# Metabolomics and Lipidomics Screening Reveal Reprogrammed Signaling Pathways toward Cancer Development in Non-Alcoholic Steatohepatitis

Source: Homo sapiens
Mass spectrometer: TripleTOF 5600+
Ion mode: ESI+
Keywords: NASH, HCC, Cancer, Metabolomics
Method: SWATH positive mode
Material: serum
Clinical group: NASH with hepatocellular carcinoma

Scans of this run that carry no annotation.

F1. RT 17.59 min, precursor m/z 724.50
534.3013/1.00
535.3024/0.28
387.0939/0.19
518.3234/0.18
349.1352/0.18
496.3481/0.15
536.3003/0.13
702.5618/0.12
475.2254/0.11
147.0832/0.08

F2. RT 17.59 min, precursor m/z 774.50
534.2980/1.00
518.3258/0.36
535.3018/0.30
536.2940/0.13
475.2199/0.12
758.2200/0.10
519.3295/0.09
496.3459/0.08
459.2446/0.07
753.4943/0.06

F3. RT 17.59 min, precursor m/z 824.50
534.2956/1.00
518.3217/0.34
535.3027/0.31
496.3387/0.23
536.2926/0.12
519.3286/0.11
475.2239/0.09
497.3418/0.07
818.3708/0.05
104.1097/0.04

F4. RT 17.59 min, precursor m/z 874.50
534.2994/1.00
535.3000/0.25
518.3268/0.22
496.3480/0.14
536.3020/0.12
475.2283/0.09
497.3497/0.06
519.3254/0.05
537.3061/0.04

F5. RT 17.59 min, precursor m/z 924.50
534.2953/1.00
535.2952/0.32
496.3381/0.25
518.3188/0.19
536.2916/0.15
475.2234/0.11
519.3279/0.06
584.3096/0.05
910.4655/0.04
905.9875/0.04

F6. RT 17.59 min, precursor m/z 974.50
496.3406/1.00
497.3445/0.55
534.2966/0.39
599.4345/0.17
498.3476/0.14
535.2975/0.13
478.3315/0.11
518.3259/0.08
964.2941/0.07
184.0756/0.07

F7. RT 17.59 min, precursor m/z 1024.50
1013.6565/1.00
534.2981/0.61
1014.6619/0.58
535.3024/0.25
1015.6599/0.21
518.3243/0.18
536.3010/0.13
1016.6624/0.09
496.3421/0.09
1017.6974/0.08

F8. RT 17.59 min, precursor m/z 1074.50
534.3002/1.00
1063.6730/0.41
1064.6686/0.30
535.3029/0.30
1071.6168/0.17
518.3301/0.16
584.3129/0.14
1055.6494/0.13
536.3004/0.13
1029.6417/0.11

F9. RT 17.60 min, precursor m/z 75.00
59.0498/1.00
70.0653/0.18
53.0024/0.17
69.0452/0.13
72.0815/0.11
53.0395/0.08
61.0306/0.07
60.0821/0.06
60.0478/0.05
55.0538/0.05

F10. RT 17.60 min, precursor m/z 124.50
118.0873/1.00
119.0862/1.00
91.0549/0.93
58.0662/0.76
59.0500/0.57
65.0393/0.53
77.0402/0.39
104.0611/0.35
73.0666/0.34
79.0547/0.24

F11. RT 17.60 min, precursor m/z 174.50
158.1530/1.00
149.0223/0.76
135.0426/0.36
77.0381/0.34
163.0385/0.30
73.0635/0.29
135.0969/0.26
105.0683/0.24
150.0269/0.23
133.0622/0.21

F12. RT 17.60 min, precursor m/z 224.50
205.1602/1.00
149.0239/0.78
222.1096/0.24
159.0665/0.23
177.1276/0.22
220.1827/0.20
206.1621/0.20
221.1179/0.20
219.1785/0.19
207.1655/0.18
